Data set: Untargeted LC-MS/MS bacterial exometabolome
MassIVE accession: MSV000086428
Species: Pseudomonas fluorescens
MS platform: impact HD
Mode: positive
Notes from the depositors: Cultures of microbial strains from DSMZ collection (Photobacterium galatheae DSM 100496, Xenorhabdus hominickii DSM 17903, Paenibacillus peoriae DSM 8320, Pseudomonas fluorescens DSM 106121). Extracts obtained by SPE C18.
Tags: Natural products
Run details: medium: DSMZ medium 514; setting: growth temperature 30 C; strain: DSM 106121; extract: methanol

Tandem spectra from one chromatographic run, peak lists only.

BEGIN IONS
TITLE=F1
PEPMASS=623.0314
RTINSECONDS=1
289.926 6
331.940 12
351.947 9
353.943 5
373.952 5
393.960 24
395.956 4
411.973 4
413.968 17
415.963 16
455.981 20
457.976 7
475.987 26
477.984 40
540.003 100
541.005 11
558.013 35
623.031 96
END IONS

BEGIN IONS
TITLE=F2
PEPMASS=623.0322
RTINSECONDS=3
289.925 5
291.920 4
331.941 6
351.947 6
353.943 4
393.961 18
413.967 12
415.963 12
455.981 15
457.977 6
475.987 16
477.984 30
478.984 4
540.003 78
541.004 10
558.013 30
559.016 4
623.031 100
END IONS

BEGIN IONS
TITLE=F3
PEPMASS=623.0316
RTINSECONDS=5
289.926 4
331.939 8
351.948 5
353.941 4
393.961 16
413.967 12
415.964 11
455.981 14
457.976 6
475.988 17
477.983 29
478.979 4
540.003 80
541.005 10
558.014 27
559.019 4
623.031 100
END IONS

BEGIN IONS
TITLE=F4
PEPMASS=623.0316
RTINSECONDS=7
289.924 5
329.943 4
331.940 9
333.937 4
351.948 7
353.944 5
393.960 17
413.967 11
415.964 13
455.981 16
457.978 5
475.987 19
477.984 35
540.003 83
541.006 8
558.013 29
623.032 100
END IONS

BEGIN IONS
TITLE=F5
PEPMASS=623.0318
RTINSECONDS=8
289.925 5
291.922 4
331.939 8
351.947 6
393.960 18
395.957 4
413.968 12
415.963 10
455.981 13
457.978 5
475.987 17
477.983 32
478.987 4
540.003 80
541.005 9
558.014 29
623.032 100
END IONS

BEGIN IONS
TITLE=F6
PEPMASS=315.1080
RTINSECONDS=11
98.931 11
104.990 32
105.996 4
116.947 6
134.959 8
149.026 100
150.029 6
150.934 4
151.032 2
152.972 7
176.959 6
194.973 11
212.984 5
252.950 3
256.944 3
274.962 4
290.938 3
292.969 8
END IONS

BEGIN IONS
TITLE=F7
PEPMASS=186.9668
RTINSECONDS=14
84.034 8
84.992 11
100.965 21
101.966 39
102.963 28
104.949 69
111.964 6
118.979 47
119.980 77
120.977 100
136.992 30
137.995 70
138.991 80
140.997 5
141.065 5
143.997 6
161.012 8
169.065 6
END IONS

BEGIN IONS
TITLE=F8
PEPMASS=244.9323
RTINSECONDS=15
100.965 46
101.967 6
102.963 8
104.949 13
118.979 92
119.979 14
120.977 20
136.993 100
137.994 13
138.991 15
142.000 11
142.983 6
160.011 9
160.998 15
162.015 8
179.011 25
180.011 9
181.010 6
END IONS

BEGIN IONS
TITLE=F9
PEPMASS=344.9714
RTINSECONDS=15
70.013 8
98.932 7
104.949 100
116.944 8
127.048 8
134.959 6
140.030 6
155.048 5
198.963 6
215.115 5
243.002 5
244.110 10
261.012 24
262.013 6
262.962 28
263.009 8
277.992 5
301.063 5
END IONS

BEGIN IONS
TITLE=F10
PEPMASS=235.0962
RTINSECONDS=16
70.013 4
82.005 5
83.012 6
93.000 5
98.931 20
110.030 100
111.033 5
116.946 12
121.000 4
134.960 9
138.030 3
152.974 5
154.040 6
162.071 12
166.030 5
207.098 7
217.084 7
235.097 45
END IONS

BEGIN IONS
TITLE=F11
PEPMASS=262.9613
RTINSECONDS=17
98.931 17
100.965 40
104.950 12
110.029 9
116.945 11
118.979 100
119.979 11
120.977 11
134.960 7
136.993 92
137.994 12
138.991 9
142.985 7
160.997 26
176.979 6
179.010 38
218.997 11
261.012 17
END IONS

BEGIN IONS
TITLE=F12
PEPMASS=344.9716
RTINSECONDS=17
70.014 21
84.033 20
98.932 19
104.949 73
116.944 17
127.048 33
129.063 17
155.047 14
215.114 13
218.996 18
224.984 14
242.999 19
261.011 100
262.013 38
263.008 29
276.989 13
278.993 12
301.068 14
END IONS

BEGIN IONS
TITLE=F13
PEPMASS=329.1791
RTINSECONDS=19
70.014 65
110.029 22
112.045 15
116.030 22
127.048 100
129.065 17
130.061 13
140.045 14
155.048 35
158.060 35
175.088 94
215.090 23
255.125 57
272.153 13
285.076 23
303.088 21
312.154 27
329.180 94
END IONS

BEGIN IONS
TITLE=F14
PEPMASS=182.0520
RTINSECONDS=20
70.014 6
84.033 5
86.013 4
91.008 100
92.013 5
95.004 41
98.930 4
100.965 11
107.007 23
118.025 8
118.979 27
119.010 59
120.014 7
123.005 48
136.039 65
136.993 26
137.043 6
147.010 5
END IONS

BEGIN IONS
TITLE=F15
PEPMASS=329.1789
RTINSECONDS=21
70.014 73
84.034 15
110.030 27
116.030 22
127.048 98
129.064 17
136.026 16
140.046 24
149.025 17
152.050 16
155.048 45
158.059 36
175.089 96
215.089 21
230.092 23
255.124 64
312.152 22
329.179 100
END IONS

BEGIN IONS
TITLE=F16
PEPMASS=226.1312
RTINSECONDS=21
70.014 13
84.033 11
98.015 9
110.030 2
112.009 4
112.035 6
125.032 100
126.037 7
136.075 5
141.067 6
153.032 8
154.040 55
155.044 4
169.067 6
181.104 18
209.103 96
210.107 10
226.133 6
END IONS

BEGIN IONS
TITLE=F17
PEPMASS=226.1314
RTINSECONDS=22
70.014 13
84.033 13
98.015 4
110.029 1
112.035 6
125.032 100
126.036 7
136.075 4
141.067 1
153.032 9
154.040 56
155.043 4
169.066 2
181.105 19
182.108 2
209.103 93
210.106 10
226.131 6
END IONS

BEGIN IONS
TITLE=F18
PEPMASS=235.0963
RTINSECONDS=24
70.014 4
80.996 3
82.005 7
83.012 6
92.999 5
110.029 100
111.032 5
121.000 4
137.034 3
138.030 3
149.037 3
154.040 6
155.048 4
162.070 14
166.030 4
207.098 8
217.084 8
235.096 52
END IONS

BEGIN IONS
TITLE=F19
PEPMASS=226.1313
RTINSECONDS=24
70.014 15
84.033 17
98.015 4
110.030 3
112.035 6
125.032 100
126.036 7
127.047 2
136.075 5
153.032 10
154.040 60
155.044 4
181.104 20
182.107 2
209.103 100
210.107 8
211.117 3
226.131 7
END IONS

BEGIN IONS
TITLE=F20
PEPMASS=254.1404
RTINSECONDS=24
70.013 4
97.031 2
98.016 13
98.931 2
122.057 4
125.032 26
126.036 2
153.033 1
154.039 3
166.102 6
167.086 50
168.090 5
194.101 23
195.085 100
196.089 11
220.084 3
237.113 2
254.141 15
END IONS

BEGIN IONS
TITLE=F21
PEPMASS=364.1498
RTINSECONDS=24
70.014 31
83.997 13
84.033 7
86.013 6
110.030 68
127.048 7
129.065 12
155.048 11
156.043 100
157.046 5
181.068 88
182.069 6
191.053 11
209.066 19
235.096 8
253.110 10
329.177 7
364.150 31
END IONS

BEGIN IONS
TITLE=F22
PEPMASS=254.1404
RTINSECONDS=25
70.014 4
97.032 2
98.016 12
98.931 2
112.046 1
122.057 3
125.032 24
126.036 2
154.040 2
166.102 3
167.087 42
168.090 4
194.101 16
195.086 100
196.089 10
220.084 2
237.113 2
254.141 12
END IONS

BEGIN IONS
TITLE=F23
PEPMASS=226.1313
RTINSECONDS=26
70.014 18
84.033 19
98.015 6
99.048 6
110.030 13
112.035 8
125.032 98
126.036 7
127.048 7
138.091 6
153.032 9
154.040 62
155.044 6
156.044 5
181.104 21
209.103 100
210.107 10
211.119 8
END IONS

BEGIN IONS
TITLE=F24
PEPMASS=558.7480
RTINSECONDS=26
86.013 20
127.049 7
143.046 16
155.048 10
171.046 33
189.058 9
271.040 13
289.053 28
300.103 23
371.145 7
389.158 14
390.188 23
430.187 8
442.191 8
486.718 100
487.220 52
487.721 15
556.274 13
END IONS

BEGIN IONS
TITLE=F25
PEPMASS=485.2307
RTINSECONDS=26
70.014 10
86.013 13
127.048 22
129.064 24
143.046 12
155.048 32
171.046 26
187.079 100
188.082 12
226.096 8
242.091 6
244.107 40
260.104 7
357.165 57
358.168 11
427.233 6
455.229 8
485.232 7
END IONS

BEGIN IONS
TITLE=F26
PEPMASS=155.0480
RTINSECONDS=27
70.014 52
72.886 3
80.001 2
82.017 34
83.023 3
84.992 10
90.903 2
98.015 8
99.048 8
110.018 3
114.001 3
127.048 43
128.052 3
132.923 3
138.018 3
150.935 5
153.033 3
155.048 100
END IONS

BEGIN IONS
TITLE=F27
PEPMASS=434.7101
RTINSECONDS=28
70.014 47
86.013 31
141.067 26
143.046 21
155.048 25
169.066 30
171.046 43
197.076 57
214.103 39
242.092 21
244.107 81
313.141 26
339.156 17
361.671 29
384.188 20
414.191 37
427.233 100
428.237 22
END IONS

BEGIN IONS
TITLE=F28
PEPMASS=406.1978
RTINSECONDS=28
70.013 38
86.013 23
127.048 16
129.064 23
131.044 13
155.049 24
171.046 30
187.079 100
188.080 20
197.076 45
214.101 25
242.092 15
244.108 33
271.041 14
289.053 23
357.165 14
370.208 17
398.206 28
END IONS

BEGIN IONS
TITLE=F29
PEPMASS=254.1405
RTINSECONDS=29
70.014 3
98.016 10
110.030 3
111.033 2
122.057 2
125.032 21
126.035 2
154.040 2
166.102 1
167.086 31
168.090 3
179.107 1
194.102 5
195.086 100
196.089 10
197.099 1
237.112 1
254.141 9
END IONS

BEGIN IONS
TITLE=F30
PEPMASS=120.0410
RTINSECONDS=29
76.989 11
77.997 2
80.000 2
80.984 3
81.985 2
91.008 45
92.012 8
93.024 4
95.003 10
102.003 12
103.011 100
104.013 11
105.001 19
106.005 2
117.018 2
118.026 6
120.041 18
END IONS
